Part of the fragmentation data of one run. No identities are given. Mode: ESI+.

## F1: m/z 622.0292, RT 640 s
622.028 / 100; 619.460 / 9; 595.637 / 7; 562.212 / 9
539.982 / 10; 366.912 / 8; 352.258 / 8; 320.183 / 7
287.946 / 9; 281.120 / 7; 221.981 / 6; 194.936 / 7
145.099 / 6; 135.079 / 7

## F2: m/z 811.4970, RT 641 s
811.499 / 100; 807.550 / 4; 807.505 / 3; 625.107 / 3
611.480 / 4; 610.442 / 5; 533.274 / 6; 519.314 / 3
421.132 / 3; 349.238 / 4; 336.263 / 5; 278.257 / 3
275.209 / 5; 244.061 / 3

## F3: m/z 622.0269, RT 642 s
622.032 / 100; 540.007 / 15; 531.663 / 7; 501.687 / 7
476.686 / 8; 431.310 / 7; 413.979 / 7; 412.777 / 7
332.370 / 7; 315.961 / 7; 309.950 / 9; 294.931 / 6
245.936 / 11; 184.889 / 7

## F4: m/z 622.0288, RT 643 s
622.021 / 100; 540.003 / 10; 478.000 / 21; 433.964 / 8
402.954 / 6; 395.742 / 8; 351.962 / 6; 329.958 / 8
263.948 / 7; 254.935 / 10; 220.209 / 6; 183.957 / 6
124.010 / 9; 89.063 / 6

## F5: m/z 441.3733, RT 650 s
441.369 / 100; 342.776 / 6; 284.813 / 8; 246.815 / 6
235.169 / 10; 177.159 / 7; 147.119 / 5; 137.136 / 6
135.122 / 11; 135.078 / 8; 121.102 / 8; 117.958 / 5
109.108 / 8; 87.044 / 9

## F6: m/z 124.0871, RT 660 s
124.088 / 100; 115.964 / 16

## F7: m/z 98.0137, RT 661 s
98.014 / 97; 95.510 / 100

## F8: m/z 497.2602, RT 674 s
339.017 / 30; 337.149 / 31; 335.261 / 50; 335.152 / 100
332.153 / 53; 279.088 / 22; 229.057 / 29; 229.030 / 25
225.019 / 31; 223.067 / 22; 191.000 / 22; 189.006 / 32
97.029 / 26; 85.029 / 41

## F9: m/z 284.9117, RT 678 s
283.286 / 61; 279.905 / 80; 263.893 / 100; 263.867 / 45
261.909 / 78; 261.887 / 69; 257.885 / 34; 256.886 / 60
256.827 / 33; 238.881 / 58; 233.909 / 43; 223.854 / 38
212.878 / 29; 185.160 / 41

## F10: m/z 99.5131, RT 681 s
99.512 / 31; 97.511 / 11; 97.010 / 100; 88.002 / 19
87.850 / 16

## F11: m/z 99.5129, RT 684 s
98.002 / 24; 97.012 / 100; 92.946 / 12; 88.999 / 23
88.006 / 26

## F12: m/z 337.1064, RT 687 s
337.107 / 100; 323.325 / 10; 308.900 / 12; 275.186 / 10
254.248 / 14; 251.035 / 12; 191.179 / 10; 162.994 / 10
157.021 / 14; 138.132 / 11; 135.119 / 14; 128.107 / 11
125.097 / 11; 83.088 / 15

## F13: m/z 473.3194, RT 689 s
473.319 / 57; 427.737 / 5; 418.253 / 8; 417.252 / 28
400.191 / 5; 362.197 / 15; 361.191 / 100; 315.812 / 6
306.127 / 7; 305.128 / 45; 303.840 / 5; 249.068 / 36
229.103 / 5; 115.967 / 7

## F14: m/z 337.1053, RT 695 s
337.101 / 100; 335.313 / 5; 330.816 / 4; 319.281 / 5
311.909 / 6; 288.875 / 4; 279.130 / 5; 214.857 / 5
197.079 / 4; 193.014 / 5; 149.975 / 5; 125.137 / 6
119.957 / 7; 83.084 / 5

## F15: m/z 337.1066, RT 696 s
337.106 / 100; 326.909 / 5; 318.869 / 10; 296.328 / 7
273.881 / 5; 272.847 / 5; 271.852 / 5; 251.911 / 5
250.839 / 8; 238.024 / 7; 201.006 / 7; 140.069 / 5
129.088 / 9; 121.096 / 6

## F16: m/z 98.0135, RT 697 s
88.004 / 100

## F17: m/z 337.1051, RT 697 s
337.106 / 100; 335.172 / 6; 321.312 / 5; 296.855 / 11
294.818 / 7; 293.882 / 8; 272.880 / 10; 241.194 / 8
207.894 / 7; 202.877 / 6; 197.108 / 8; 176.063 / 6
100.077 / 12

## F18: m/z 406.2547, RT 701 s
396.231 / 23; 395.742 / 14; 395.253 / 14; 394.741 / 100
388.206 / 14; 386.737 / 27; 385.740 / 90; 384.245 / 19
276.096 / 15; 253.912 / 13; 169.064 / 13; 138.993 / 13
85.030 / 28; 83.087 / 31

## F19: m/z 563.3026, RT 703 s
563.305 / 100; 561.331 / 5; 560.299 / 5; 535.323 / 9
535.272 / 9; 449.229 / 4; 447.211 / 14; 434.244 / 19
434.206 / 7; 433.215 / 7; 419.221 / 8; 405.212 / 7
310.319 / 5; 282.279 / 5

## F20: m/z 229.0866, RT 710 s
229.083 / 100; 213.039 / 5; 184.891 / 13; 184.865 / 7
175.039 / 7; 173.960 / 10; 173.100 / 6; 163.965 / 26
155.976 / 8; 147.028 / 5; 141.985 / 6; 141.078 / 8
138.966 / 7; 95.087 / 6

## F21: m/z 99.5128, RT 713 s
98.005 / 58; 97.010 / 100; 88.008 / 84; 83.995 / 19
80.064 / 15; 78.999 / 17

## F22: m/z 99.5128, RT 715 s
97.011 / 100; 88.005 / 31

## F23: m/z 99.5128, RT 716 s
98.010 / 23; 97.010 / 100; 89.002 / 12; 88.004 / 16
78.999 / 13

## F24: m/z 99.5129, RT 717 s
97.011 / 100; 89.001 / 12; 88.005 / 19

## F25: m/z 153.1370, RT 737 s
153.139 / 100; 124.085 / 13; 115.965 / 13; 111.052 / 11
111.019 / 15; 110.074 / 30; 110.046 / 10; 81.043 / 11

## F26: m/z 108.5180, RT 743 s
106.015 / 34; 98.011 / 100; 97.008 / 63; 88.000 / 82
87.008 / 68

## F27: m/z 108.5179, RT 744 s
102.938 / 85; 99.043 / 42; 97.949 / 58; 97.009 / 77
88.000 / 100

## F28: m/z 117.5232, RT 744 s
94.945 / 100; 92.927 / 68; 90.034 / 62; 76.933 / 49

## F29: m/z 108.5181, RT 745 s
98.019 / 100; 97.009 / 83

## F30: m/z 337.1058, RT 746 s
337.107 / 100; 335.339 / 5; 335.258 / 5; 335.217 / 5
296.067 / 6; 295.916 / 7; 290.873 / 6; 259.146 / 7
243.216 / 9; 190.907 / 6; 175.126 / 6; 158.125 / 4
121.102 / 5; 83.088 / 9

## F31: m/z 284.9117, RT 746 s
283.280 / 33; 279.902 / 32; 261.899 / 100; 258.882 / 21
253.905 / 20; 251.909 / 34; 243.884 / 24; 239.886 / 27
233.897 / 45; 232.851 / 19; 230.891 / 21; 228.891 / 54
190.882 / 24; 116.973 / 29

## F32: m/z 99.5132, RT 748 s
98.008 / 19; 97.011 / 100; 96.950 / 16; 92.946 / 11
88.004 / 33; 78.993 / 33

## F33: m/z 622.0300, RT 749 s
622.029 / 100; 619.460 / 12; 619.402 / 6; 576.398 / 7
540.005 / 8; 415.990 / 7; 409.180 / 9; 334.928 / 6
308.940 / 8; 303.025 / 6; 297.268 / 8; 282.327 / 7
242.285 / 7; 182.972 / 6

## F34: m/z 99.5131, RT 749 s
98.009 / 22; 97.010 / 93; 96.992 / 25; 88.004 / 100

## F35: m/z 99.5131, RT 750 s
98.005 / 14; 97.869 / 10; 97.011 / 100; 96.983 / 10
88.002 / 14; 79.002 / 5; 76.935 / 6

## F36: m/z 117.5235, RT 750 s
104.940 / 63; 96.940 / 100; 94.943 / 73; 74.938 / 93

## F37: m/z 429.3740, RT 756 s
427.308 / 70; 427.248 / 28; 380.974 / 22; 362.829 / 28
321.806 / 25; 265.175 / 20; 219.138 / 20; 201.128 / 22
191.111 / 33; 190.902 / 41; 184.891 / 21; 165.093 / 100
158.967 / 27; 127.005 / 20

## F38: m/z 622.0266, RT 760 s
622.030 / 100; 620.339 / 9; 619.355 / 11; 562.281 / 8
475.980 / 9; 290.769 / 11; 267.958 / 9; 250.932 / 7
237.143 / 11; 222.967 / 8; 216.920 / 8; 138.056 / 9
91.983 / 9; 85.029 / 9

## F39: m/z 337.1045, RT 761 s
337.104 / 100; 321.321 / 6; 315.018 / 5; 296.333 / 4
262.086 / 5; 224.885 / 4; 222.849 / 5; 219.215 / 6
210.071 / 7; 208.911 / 4; 207.190 / 4; 196.116 / 5
190.900 / 10; 181.926 / 8

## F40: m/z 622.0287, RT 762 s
622.032 / 100; 619.460 / 11; 446.707 / 15; 393.967 / 12
331.960 / 13; 290.842 / 9; 288.932 / 11; 284.821 / 13
268.992 / 10; 257.200 / 13; 226.951 / 11; 206.972 / 9
190.900 / 12; 184.892 / 16

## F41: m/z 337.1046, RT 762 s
337.104 / 100; 335.277 / 3; 329.886 / 3; 321.310 / 2
310.180 / 5; 270.114 / 3; 267.024 / 4; 212.193 / 3
171.096 / 4; 163.147 / 6; 154.896 / 5; 139.148 / 4
133.985 / 5; 82.951 / 4

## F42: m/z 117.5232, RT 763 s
115.950 / 93; 92.933 / 100

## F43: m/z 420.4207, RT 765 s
420.420 / 100; 380.992 / 7; 352.795 / 7; 332.821 / 9
308.827 / 7; 252.977 / 7; 252.233 / 7; 201.148 / 7
177.973 / 6; 135.117 / 8; 123.120 / 11; 112.069 / 6
107.088 / 7; 80.951 / 10

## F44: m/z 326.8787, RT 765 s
279.904 / 37; 263.896 / 16; 263.883 / 14; 261.892 / 100
253.905 / 17; 251.911 / 15; 238.875 / 20; 233.902 / 20
228.896 / 17; 221.182 / 13; 210.884 / 18; 158.963 / 26
133.978 / 13; 90.977 / 29

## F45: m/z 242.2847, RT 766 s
242.282 / 100; 230.079 / 9; 226.083 / 8; 226.054 / 22
223.171 / 12; 218.978 / 10; 216.194 / 8; 201.115 / 14
199.221 / 16; 197.992 / 16; 193.009 / 24; 149.128 / 12
116.974 / 10; 107.966 / 17

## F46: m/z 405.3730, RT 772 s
405.378 / 100; 395.953 / 7; 391.318 / 7; 339.960 / 9
245.872 / 6; 235.158 / 8; 229.010 / 6; 209.149 / 14
181.123 / 16; 147.118 / 7; 139.076 / 21; 122.038 / 9
95.087 / 12; 80.943 / 6

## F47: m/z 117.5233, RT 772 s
109.019 / 70; 94.945 / 100; 76.933 / 51; 74.938 / 32

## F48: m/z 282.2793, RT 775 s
282.275 / 100; 279.904 / 59; 275.909 / 15; 261.893 / 26
259.027 / 11; 235.892 / 11; 233.895 / 19; 216.917 / 13
210.886 / 18; 203.122 / 14; 193.166 / 15; 142.121 / 23
124.122 / 11; 90.973 / 10

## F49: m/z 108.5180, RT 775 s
92.947 / 82; 83.058 / 100

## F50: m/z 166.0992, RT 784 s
166.099 / 100; 149.074 / 11; 148.091 / 20; 140.988 / 14
137.075 / 12; 135.971 / 8; 126.091 / 12; 125.093 / 8
125.078 / 9; 124.085 / 75; 124.036 / 8; 120.966 / 10
110.062 / 13; 109.076 / 10

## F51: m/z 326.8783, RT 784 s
325.316 / 21; 314.199 / 14; 284.909 / 15; 279.906 / 86
263.892 / 42; 261.894 / 100; 243.886 / 32; 238.888 / 23
213.885 / 14; 190.900 / 16; 162.969 / 13; 158.965 / 65
117.090 / 13; 90.977 / 34

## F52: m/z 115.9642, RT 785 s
115.965 / 100; 75.930 / 10; 74.937 / 24

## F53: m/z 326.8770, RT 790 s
286.115 / 18; 284.913 / 23; 281.899 / 40; 279.902 / 100
263.881 / 40; 261.896 / 83; 251.907 / 22; 238.881 / 54
233.898 / 61; 228.897 / 24; 192.873 / 32; 158.965 / 42
115.965 / 20; 90.976 / 38

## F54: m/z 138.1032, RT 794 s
138.101 / 100; 126.973 / 5; 121.077 / 6; 116.978 / 11
115.949 / 9; 104.013 / 12

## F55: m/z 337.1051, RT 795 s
337.105 / 100; 335.221 / 2; 335.179 / 4; 279.139 / 2
265.106 / 2; 233.154 / 2; 221.073 / 2; 205.193 / 2
190.903 / 4; 169.879 / 2; 151.082 / 2; 136.052 / 2
111.123 / 4; 83.085 / 2

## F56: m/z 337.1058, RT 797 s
337.105 / 100; 335.154 / 2; 302.799 / 2; 294.134 / 2
272.865 / 1; 208.892 / 2; 204.025 / 2; 202.901 / 1
200.976 / 3; 196.072 / 2; 190.901 / 2; 184.892 / 1
111.117 / 2; 103.078 / 2

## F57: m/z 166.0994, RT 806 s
166.100 / 100; 148.088 / 16; 139.966 / 5; 138.109 / 5
136.086 / 6; 125.081 / 8; 124.088 / 27; 83.066 / 7
80.950 / 13

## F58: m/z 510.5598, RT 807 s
510.562 / 100; 508.551 / 18; 493.551 / 2; 492.557 / 3
492.304 / 1; 467.005 / 1; 303.826 / 1; 283.316 / 2
282.313 / 4; 258.285 / 1; 254.285 / 2; 218.924 / 2
208.916 / 1; 80.949 / 1

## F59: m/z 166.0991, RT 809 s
166.101 / 100; 148.088 / 20; 139.096 / 10; 139.080 / 8
136.055 / 8; 131.069 / 12; 125.104 / 4; 125.081 / 20
124.087 / 46; 124.036 / 5; 123.089 / 13; 121.960 / 4
107.968 / 5; 107.055 / 12

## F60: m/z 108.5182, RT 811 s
107.012 / 97; 106.013 / 100; 98.010 / 82; 82.068 / 88

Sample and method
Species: Citrus sinensis
Acquired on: maXis 4G
Preparation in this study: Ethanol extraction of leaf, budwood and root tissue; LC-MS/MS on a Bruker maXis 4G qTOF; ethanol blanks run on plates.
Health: Non-Survivor
Extract: ethanol
Material: Leaf
Strain: Ruby Red scion
Setting: orchard grove
Genotype: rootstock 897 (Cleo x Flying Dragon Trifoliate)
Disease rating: 1
Project: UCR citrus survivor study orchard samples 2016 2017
